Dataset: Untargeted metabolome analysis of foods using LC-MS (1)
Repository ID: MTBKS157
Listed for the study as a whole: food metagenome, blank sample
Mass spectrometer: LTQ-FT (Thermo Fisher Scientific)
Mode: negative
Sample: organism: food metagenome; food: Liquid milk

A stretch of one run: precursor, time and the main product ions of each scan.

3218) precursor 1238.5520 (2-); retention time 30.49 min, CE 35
peak_list <- data.frame(x = c(1147.6395, 1156.4598, 1157.0651, 1165.7849, 1198.9977, 1207.8644, 1211.8843, 1220.7419, 1221.7712, 1846.8051),
  h = c(6, 18, 26, 39, 8, 11, 13, 100, 7, 5))

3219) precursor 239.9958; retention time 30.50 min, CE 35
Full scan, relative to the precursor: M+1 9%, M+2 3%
peak_list <- data.frame(x = c(159.9687, 162.0364),
  h = c(18, 100))

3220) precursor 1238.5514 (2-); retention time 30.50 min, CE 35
peak_list <- data.frame(x = c(1036.1923, 1107.6832, 1147.6510, 1156.5024, 1165.6243, 1207.4667, 1211.4994, 1220.5233, 1846.8866),
  h = c(4, 5, 9, 48, 31, 9, 13, 100, 7))

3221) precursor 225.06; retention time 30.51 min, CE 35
peak_list <- data.frame(x = c(178.9642, 180.9816, 206.9462),
  h = c(100, 6, 18))

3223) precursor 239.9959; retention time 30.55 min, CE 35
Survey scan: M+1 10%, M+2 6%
peak_list <- data.frame(x = c(159.9945),
  h = c(100))

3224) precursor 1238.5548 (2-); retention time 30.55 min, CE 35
peak_list <- data.frame(x = c(1117.0441, 1147.5033, 1148.1614, 1156.5500, 1157.1917, 1165.7812, 1207.8350, 1211.9138, 1220.8142),
  h = c(4, 8, 6, 31, 21, 29, 8, 14, 100))

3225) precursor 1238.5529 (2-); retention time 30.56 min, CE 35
peak_list <- data.frame(x = c(1053.5845, 1143.5275, 1147.6005, 1156.6678, 1165.5405, 1207.4968, 1211.6072, 1216.6954, 1220.7192, 1730.7766, 1846.7200, 1963.9142),
  h = c(6, 7, 16, 49, 28, 7, 13, 6, 100, 8, 7, 17))

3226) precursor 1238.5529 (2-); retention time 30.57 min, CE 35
peak_list <- data.frame(x = c(1100.0618, 1107.8582, 1117.2886, 1126.1052, 1144.0581, 1147.8319, 1148.6035, 1157.1072, 1165.8888, 1166.6302, 1199.0404, 1208.2516, 1211.9751, 1212.9348, 1220.9534, 1221.7767, 1732.0540, 1749.9094, 1847.7865, 1973.8103),
  h = c(8, 7, 5, 10, 4, 5, 4, 83, 49, 13, 9, 12, 9, 4, 100, 45, 7, 7, 5, 23))

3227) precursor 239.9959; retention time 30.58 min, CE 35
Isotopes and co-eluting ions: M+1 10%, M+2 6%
peak_list <- data.frame(x = c(159.9751, 162.0522, 223.8754),
  h = c(15, 100, 4))

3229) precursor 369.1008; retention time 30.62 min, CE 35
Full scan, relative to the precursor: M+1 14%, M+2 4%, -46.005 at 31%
peak_list <- data.frame(x = c(323.2110),
  h = c(100))

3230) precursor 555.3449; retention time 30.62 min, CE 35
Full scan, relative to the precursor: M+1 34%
peak_list <- data.frame(x = c(201.1222, 213.1466, 245.1770, 278.8730, 345.3712, 387.0082, 396.4487, 440.5041, 467.5070, 470.0541, 495.0989, 509.0161, 511.4955, 536.9009),
  h = c(100, 5, 80, 4, 7, 7, 17, 12, 12, 14, 5, 5, 45, 4))

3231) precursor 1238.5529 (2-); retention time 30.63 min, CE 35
peak_list <- data.frame(x = c(874.3158, 1031.9979, 1089.9717, 1129.3885, 1139.1552, 1140.8771, 1147.7262, 1151.1967, 1157.1256, 1162.1780, 1165.4974, 1166.3297, 1208.0956, 1212.3127, 1217.1921, 1220.8635, 1730.5699, 1748.9202, 1749.8489, 1840.1243, 1846.8319, 1946.8191),
  h = c(12, 6, 8, 6, 6, 6, 23, 6, 40, 7, 26, 14, 8, 5, 5, 100, 9, 6, 5, 5, 6, 5))
